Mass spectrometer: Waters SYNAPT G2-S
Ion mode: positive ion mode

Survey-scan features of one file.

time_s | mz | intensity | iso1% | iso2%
642 | 893.697 | 3.9e2 | - | -
643 | 869.694 | 6.6e2 | - | -
643 | 621.359 | 4.1e2 | - | -
643 | 388.394 | 3.9e2 | - | -
643 | 849.771 | 3.9e2 | - | -
643 | 731.579 | 3.8e2 | - | -
643 | 898.793 | 3.7e2 | 77 | -
644 | 621.450 | 9.7e2 | 49 | -
644 | 743.529 | 7.5e2 | - | -
644 | 744.533 | 5.9e2 | - | -
644 | 395.170 | 4.4e2 | - | -
644 | 865.581 | 3.9e2 | - | -
644 | 721.529 | 3.7e2 | - | -
644 | 675.515 | 3.6e2 | - | -
645 | 227.201 | 2.1e3 | - | -
645 | 699.501 | 1.2e3 | - | -
645 | 748.562 | 5.2e2 | - | -
645 | 583.405 | 3.9e2 | - | -
645 | 761.596 | 3.8e2 | - | -
645 | 645.468 | 3.8e2 | - | -
645 | 668.618 | 3.7e2 | - | -
645 | 770.568 | 3.5e2 | - | -
645 | 839.290 | 3.3e2 | - | -
647 | 848.770 | 9.2e2 | 39 | -
647 | 898.775 | 8.8e2 | - | -
647 | 537.488 | 8.3e2 | - | -
647 | 857.698 | 7.4e2 | - | -
647 | 605.475 | 6.1e2 | - | -
647 | 895.714 | 5.8e2 | - | -
647 | 801.631 | 5.7e2 | - | -
647 | 893.704 | 5.6e2 | - | -
647 | 700.569 | 5.5e2 | 46 | -
647 | 836.772 | 5.0e2 | - | -
647 | 820.651 | 4.8e2 | - | -
647 | 550.346 | 4.6e2 | - | -
647 | 600.520 | 4.3e2 | - | -
647 | 414.269 | 4.2e2 | - | -
647 | 383.316 | 4.0e2 | - | -
647 | 825.688 | 3.9e2 | - | -
647 | 550.415 | 3.9e2 | - | -
647 | 835.757 | 3.7e2 | - | -
647 | 922.742 | 3.5e2 | - | -
647 | 787.621 | 3.5e2 | - | -
647 | 773.574 | 3.4e2 | - | -
647 | 313.186 | 3.3e2 | - | -
647 | 854.732 | 3.3e2 | - | -
648 | 715.476 | 2.3e3 | 42 | -
648 | 705.501 | 6.2e2 | 52 | -
648 | 402.357 | 5.4e2 | - | -
648 | 818.671 | 5.2e2 | - | -
648 | 809.742 | 4.7e2 | - | -
648 | 144.983 | 4.3e2 | - | -
648 | 917.691 | 4.0e2 | - | -
648 | 703.446 | 3.7e2 | - | -
648 | 567.388 | 3.3e2 | - | -
649 | 694.546 | 5.5e3 | 36 | 11
649 | 655.475 | 1.8e3 | 33 | -
649 | 884.667 | 1.6e3 | 34 | -
649 | 677.437 | 1.4e3 | - | -
649 | 650.520 | 1.4e3 | - | -
649 | 542.567 | 5.9e2 | - | -
649 | 661.469 | 5.8e2 | - | -
649 | 656.505 | 5.6e2 | - | -
649 | 920.743 | 5.4e2 | - | -
649 | 701.521 | 5.1e2 | - | -
649 | 803.536 | 4.9e2 | - | -
649 | 677.519 | 4.2e2 | - | -
649 | 661.456 | 4.2e2 | - | -
649 | 217.104 | 4.1e2 | - | -
649 | 842.706 | 3.6e2 | - | -
649 | 815.575 | 3.4e2 | - | -
650 | 671.449 | 1.6e3 | 46 | -
650 | 814.582 | 7.9e2 | 52 | 50
650 | 687.479 | 6.5e2 | - | -
650 | 827.642 | 4.8e2 | - | -
650 | 704.456 | 4.8e2 | - | -
650 | 312.362 | 4.1e2 | - | -
650 | 805.650 | 3.4e2 | - | -
650 | 881.700 | 3.3e2 | - | -
651 | 682.511 | 7.7e2 | - | -
651 | 304.300 | 7.1e2 | - | -
651 | 522.473 | 7.0e2 | - | -
651 | 228.204 | 4.4e2 | - | -
651 | 827.663 | 3.4e2 | - | -
652 | 651.523 | 6.7e2 | - | -
652 | 516.431 | 5.2e2 | - | -
652 | 900.788 | 4.6e2 | - | -
652 | 733.570 | 3.7e2 | - | -
652 | 549.487 | 3.6e2 | - | -
652 | 841.724 | 3.6e2 | - | -
653 | 611.449 | 8.2e2 | - | -
653 | 921.743 | 6.0e2 | - | -
653 | 815.662 | 5.1e2 | - | -
653 | 309.279 | 4.9e2 | - | -
653 | 842.672 | 4.8e2 | - | -
653 | 818.653 | 3.8e2 | - | -
653 | 803.638 | 3.8e2 | - | -
653 | 856.685 | 3.3e2 | - | -
654 | 840.640 | 2.0e3 | 69 | 24
654 | 738.508 | 5.9e2 | 59 | -
654 | 820.730 | 5.3e2 | - | -
654 | 658.510 | 4.1e2 | - | -
654 | 692.492 | 3.5e2 | - | -
654 | 778.541 | 3.4e2 | - | -
655 | 733.525 | 5.6e2 | - | -
655 | 577.338 | 5.3e2 | - | -
655 | 677.477 | 4.3e2 | - | -
655 | 649.482 | 3.7e2 | - | -
655 | 377.326 | 3.7e2 | - | -
655 | 841.635 | 3.7e2 | - | -
655 | 628.430 | 3.4e2 | - | -
656 | 671.459 | 4.4e2 | - | -
656 | 656.496 | 4.4e2 | - | -
657 | 874.783 | 5.7e2 | - | -
657 | 920.704 | 4.2e2 | - | -
657 | 840.581 | 3.5e2 | - | -
657 | 771.559 | 3.5e2 | - | -
657 | 677.518 | 3.3e2 | - | -
657 | 865.678 | 3.3e2 | - | -
658 | 664.509 | 2.6e3 | 63 | -
658 | 796.613 | 2.4e3 | 61 | -
658 | 559.517 | 9.3e2 | - | -
658 | 849.772 | 4.2e2 | - | -
658 | 820.647 | 3.9e2 | - | -
658 | 775.582 | 3.5e2 | - | -
659 | 915.672 | 5.8e2 | - | -
659 | 537.536 | 5.6e2 | - | -
659 | 487.304 | 4.1e2 | - | -
659 | 733.552 | 4.0e2 | - | -
660 | 780.552 | 3.8e3 | 49 | 13
660 | 473.308 | 5.9e2 | - | -
660 | 694.540 | 5.6e2 | - | -
660 | 395.202 | 4.5e2 | - | -
660 | 280.097 | 4.3e2 | - | -
660 | 350.253 | 3.8e2 | - | -
661 | 577.444 | 3.8e3 | 39 | 7
661 | 572.488 | 3.3e3 | 41 | 9
661 | 383.315 | 2.0e3 | 23 | -
661 | 736.543 | 5.4e2 | - | -
661 | 665.385 | 4.6e2 | - | -
661 | 734.536 | 4.3e2 | 74 | -
661 | 831.696 | 4.2e2 | - | -
661 | 802.537 | 4.1e2 | - | -
661 | 775.616 | 3.9e2 | - | -
661 | 761.566 | 3.8e2 | - | -
661 | 773.661 | 3.8e2 | - | -
663 | 469.329 | 4.2e3 | 36 | -
663 | 485.302 | 3.9e3 | 29 | -
663 | 608.390 | 9.7e2 | - | -
663 | 447.345 | 8.3e2 | - | -
663 | 808.738 | 7.9e2 | - | -
663 | 919.712 | 7.1e2 | 70 | -
663 | 439.194 | 6.7e2 | - | -
663 | 719.527 | 5.6e2 | - | -
663 | 430.974 | 4.9e2 | - | -
663 | 335.168 | 4.8e2 | - | -
663 | 808.581 | 4.6e2 | - | -
663 | 841.721 | 4.5e2 | 67 | -
663 | 946.754 | 4.3e2 | 43 | -
663 | 820.561 | 4.0e2 | - | -
663 | 748.552 | 4.0e2 | - | -
663 | 731.573 | 3.5e2 | - | -
663 | 561.361 | 3.5e2 | - | -
663 | 187.127 | 3.4e2 | - | -
663 | 954.745 | 3.4e2 | - | -
663 | 483.224 | 3.2e2 | - | -
664 | 752.588 | 3.1e3 | 42 | -
664 | 721.505 | 1.5e3 | - | -
664 | 1131.777 | 8.6e2 | 95 | 39
664 | 732.497 | 8.5e2 | 42 | -
664 | 737.546 | 6.0e2 | - | -
664 | 1147.747 | 5.5e2 | 79 | -
664 | 809.574 | 4.8e2 | 64 | -
664 | 393.298 | 3.9e2 | - | -
665 | 551.326 | 1.6e3 | - | -
665 | 680.479 | 1.6e3 | 43 | -
665 | 708.510 | 9.7e2 | 53 | -
665 | 731.492 | 8.8e2 | - | -
665 | 794.598 | 5.3e2 | - | -
665 | 782.606 | 5.1e2 | - | -
665 | 430.389 | 4.5e2 | - | -
665 | 808.588 | 3.9e2 | - | -
665 | 736.529 | 3.7e2 | - | -
666 | 607.391 | 2.5e3 | 42 | -
666 | 495.264 | 8.8e2 | 44 | -
666 | 848.767 | 6.3e2 | - | -
666 | 723.482 | 5.5e2 | - | -
666 | 351.142 | 4.9e2 | - | -
666 | 899.786 | 4.8e2 | - | -
666 | 896.766 | 4.6e2 | - | -
666 | 828.656 | 3.6e2 | - | -
666 | 647.465 | 3.5e2 | - | -
666 | 816.589 | 3.3e2 | - | -
666 | 865.675 | 3.2e2 | - | -
667 | 722.507 | 7.9e2 | 43 | -
667 | 255.065 | 4.7e2 | - | -
667 | 538.364 | 3.9e2 | - | -
667 | 522.381 | 3.6e2 | - | -
667 | 766.690 | 3.4e2 | - | -
668 | 696.650 | 1.9e3 | 61 | -
668 | 745.540 | 5.0e2 | - | -
668 | 217.105 | 3.6e2 | - | -
669 | 708.562 | 2.5e3 | - | -
669 | 271.060 | 8.1e2 | - | -
669 | 680.546 | 7.2e2 | - | -
669 | 841.658 | 4.1e2 | - | -
669 | 799.673 | 3.7e2 | - | -
669 | 698.555 | 3.6e2 | - | -
669 | 776.593 | 3.6e2 | - | -
669 | 891.682 | 3.4e2 | - | -
670 | 448.376 | 1.2e3 | - | -
670 | 464.350 | 7.8e2 | - | -
670 | 921.728 | 5.7e2 | - | -
670 | 703.545 | 4.4e2 | - | -
670 | 702.536 | 3.9e2 | - | -
670 | 814.596 | 3.7e2 | - | -
670 | 717.556 | 3.3e2 | - | -
671 | 733.539 | 7.2e2 | - | -
671 | 715.484 | 3.2e2 | - | -
672 | 857.698 | 8.2e2 | - | -
672 | 836.764 | 7.7e2 | 41 | -
672 | 353.032 | 7.6e2 | - | -
672 | 449.358 | 7.5e2 | - | -
672 | 580.513 | 6.1e2 | - | -
673 | 780.556 | 1.4e3 | 39 | -
673 | 301.075 | 4.7e2 | - | -
673 | 283.261 | 4.6e2 | - | -
673 | 739.567 | 3.9e2 | - | -
674 | 494.565 | 2.5e3 | 34 | -
674 | 815.648 | 1.0e3 | - | -
674 | 827.650 | 6.4e2 | - | -
674 | 556.442 | 5.7e2 | - | -
674 | 577.435 | 5.2e2 | - | -
674 | 844.679 | 4.9e2 | - | -
674 | 813.636 | 4.6e2 | - | -
675 | 724.609 | 3.7e2 | - | -
675 | 173.079 | 3.6e2 | - | -
675 | 800.676 | 3.2e2 | - | -
676 | 664.534 | 1.8e3 | 35 | -
676 | 416.996 | 6.4e2 | - | -
676 | 776.536 | 5.5e2 | - | -
676 | 745.529 | 4.4e2 | - | -
676 | 761.607 | 4.2e2 | - | -
676 | 777.549 | 4.0e2 | - | -
676 | 488.398 | 3.4e2 | - | -
676 | 842.719 | 3.2e2 | - | -
676 | 720.518 | 3.2e2 | - | -
677 | 693.530 | 2.3e3 | 72 | -
677 | 351.017 | 1.1e3 | - | -
677 | 919.711 | 8.6e2 | - | -
677 | 337.037 | 7.9e2 | - | -
677 | 776.624 | 5.5e2 | - | -
677 | 550.347 | 4.0e2 | - | -
677 | 871.713 | 3.5e2 | - | -
679 | 485.303 | 5.7e3 | 27 | -
679 | 469.328 | 4.9e3 | 25 | -
679 | 772.527 | 1.6e3 | 66 | 27
679 | 796.737 | 1.4e3 | 44 | -
679 | 822.752 | 1.3e3 | - | -
679 | 820.631 | 9.7e2 | - | -
679 | 666.638 | 8.4e2 | 40 | -
679 | 483.344 | 6.5e2 | 31 | -
679 | 842.676 | 6.2e2 | - | -
679 | 858.703 | 6.1e2 | - | -
679 | 815.658 | 5.9e2 | - | -
679 | 809.739 | 5.9e2 | - | -
679 | 740.675 | 4.6e2 | - | -
679 | 910.714 | 4.6e2 | 71 | -
679 | 804.655 | 4.3e2 | - | -
679 | 871.663 | 4.2e2 | - | -
679 | 877.644 | 4.2e2 | - | -
679 | 909.714 | 3.8e2 | - | -
679 | 828.715 | 3.4e2 | - | -
679 | 781.711 | 3.3e2 | - | -
679 | 811.677 | 3.2e2 | - | -
680 | 814.575 | 2.8e3 | 59 | 17
680 | 810.757 | 6.9e2 | - | -
680 | 283.263 | 6.4e2 | - | -
680 | 782.725 | 5.5e2 | 77 | -
680 | 841.721 | 4.0e2 | - | -
680 | 792.705 | 3.8e2 | - | -
681 | 870.737 | 5.5e2 | - | -
681 | 522.599 | 5.4e2 | - | -
681 | 550.342 | 5.4e2 | - | -
681 | 853.722 | 4.5e2 | 77 | -
681 | 499.316 | 4.2e2 | - | -
681 | 824.766 | 4.0e2 | - | -
681 | 550.415 | 4.0e2 | - | -
681 | 733.581 | 3.7e2 | - | -
681 | 769.710 | 3.7e2 | - | -
681 | 921.714 | 3.3e2 | - | -
682 | 834.754 | 5.7e2 | 66 | -
682 | 827.706 | 5.6e2 | - | -
682 | 817.650 | 4.5e2 | - | -
682 | 727.540 | 4.0e2 | 56 | -
682 | 836.554 | 4.0e2 | - | -
682 | 144.983 | 3.6e2 | - | -
683 | 719.521 | 8.5e2 | - | -
683 | 601.435 | 6.0e2 | - | -
683 | 829.656 | 5.1e2 | - | -
683 | 903.731 | 4.5e2 | - | -
683 | 772.540 | 3.8e2 | - | -
684 | 958.643 | 3.1e3 | 64 | 20
684 | 920.728 | 5.8e2 | - | -
684 | 610.185 | 4.0e2 | - | -
684 | 240.268 | 3.7e2 | - | -
684 | 621.453 | 3.6e2 | - | -
684 | 727.547 | 3.5e2 | 64 | -
684 | 743.524 | 3.4e2 | - | -
684 | 677.477 | 3.2e2 | - | -
685 | 761.573 | 6.1e2 | - | -
685 | 845.682 | 4.7e2 | - | -
685 | 405.334 | 4.1e2 | - | -
685 | 698.592 | 3.6e2 | - | -
685 | 816.711 | 3.5e2 | - | -
686 | 921.732 | 7.2e2 | - | -
686 | 832.681 | 5.6e2 | - | -
686 | 820.656 | 4.6e2 | - | -
686 | 551.496 | 4.1e2 | - | -
686 | 866.695 | 3.7e2 | - | -
686 | 787.682 | 3.3e2 | - | -
687 | 569.363 | 1.7e3 | 32 | -
687 | 553.389 | 1.6e3 | - | -
687 | 794.721 | 6.9e2 | - | -
687 | 789.646 | 5.0e2 | - | -
687 | 895.716 | 4.3e2 | - | -
687 | 747.567 | 3.6e2 | - | -
688 | 764.558 | 4.7e3 | 51 | 12
688 | 787.620 | 5.5e2 | - | -
688 | 714.584 | 4.3e2 | - | -
688 | 719.531 | 4.2e2 | - | -
688 | 717.565 | 4.1e2 | - | -
688 | 258.281 | 4.0e2 | - | -
688 | 600.471 | 3.2e2 | - | -
689 | 790.574 | 2.9e3 | - | -
689 | 817.674 | 7.4e2 | - | -
689 | 788.630 | 4.6e2 | - | -
689 | 875.788 | 4.1e2 | - | -
689 | 899.790 | 4.0e2 | - | -
690 | 640.587 | 5.4e3 | 43 | 13
690 | 533.310 | 6.0e2 | - | -
690 | 665.390 | 4.9e2 | - | -
690 | 797.746 | 4.5e2 | - | -
690 | 870.642 | 3.8e2 | - | -
692 | 1035.747 | 4.6e3 | 57 | -
692 | 1038.756 | 8.4e2 | - | -
692 | 416.993 | 7.3e2 | - | -
692 | 667.606 | 4.1e2 | - | -
692 | 790.630 | 3.5e2 | - | -
692 | 786.544 | 3.3e2 | - | -
693 | 255.065 | 6.2e2 | - | -
693 | 742.620 | 4.6e2 | 49 | -
693 | 311.294 | 3.9e2 | - | -
693 | 794.592 | 3.8e2 | - | -
693 | 714.592 | 3.5e2 | - | -
693 | 236.167 | 3.4e2 | - | -
694 | 791.577 | 1.7e3 | - | -
694 | 820.620 | 1.1e3 | 50 | -
694 | 872.771 | 6.0e2 | - | -
694 | 365.136 | 4.9e2 | - | -
694 | 172.095 | 4.3e2 | - | -
694 | 523.476 | 4.3e2 | - | -
694 | 550.415 | 4.1e2 | - | -
694 | 866.683 | 3.7e2 | - | -
694 | 756.627 | 3.7e2 | - | -
694 | 742.611 | 3.5e2 | - | -
694 | 771.568 | 3.3e2 | - | -
694 | 863.635 | 3.3e2 | - | -
695 | 816.589 | 4.3e3 | 56 | 23
695 | 610.578 | 1.3e3 | 43 | -
695 | 732.510 | 1.1e3 | - | -
695 | 836.766 | 1.0e3 | - | -
695 | 870.651 | 6.1e2 | - | -
695 | 876.714 | 5.6e2 | 78 | -
695 | 829.678 | 5.2e2 | - | -
695 | 638.559 | 4.7e2 | - | -
695 | 776.544 | 4.6e2 | 62 | -
695 | 792.709 | 4.3e2 | - | -
695 | 280.096 | 4.3e2 | - | -
695 | 535.473 | 3.9e2 | - | -
695 | 766.653 | 3.6e2 | - | -
695 | 512.415 | 3.4e2 | - | -
695 | 677.474 | 3.4e2 | - | -
695 | 388.393 | 3.3e2 | - | -
695 | 695.486 | 3.2e2 | - | -
696 | 793.594 | 9.8e2 | - | -
696 | 505.183 | 9.1e2 | - | -
696 | 809.574 | 7.8e2 | - | -
696 | 843.697 | 6.8e2 | - | -
696 | 258.279 | 6.6e2 | - | -
696 | 761.566 | 5.8e2 | 78 | -
696 | 539.383 | 5.8e2 | - | -
696 | 804.654 | 5.4e2 | - | -
696 | 489.282 | 5.0e2 | - | -
696 | 803.640 | 4.8e2 | - | -
696 | 335.022 | 4.4e2 | - | -
696 | 761.599 | 4.2e2 | - | -
696 | 892.662 | 3.7e2 | - | -
697 | 809.565 | 9.5e2 | - | -
697 | 171.150 | 7.1e2 | - | -
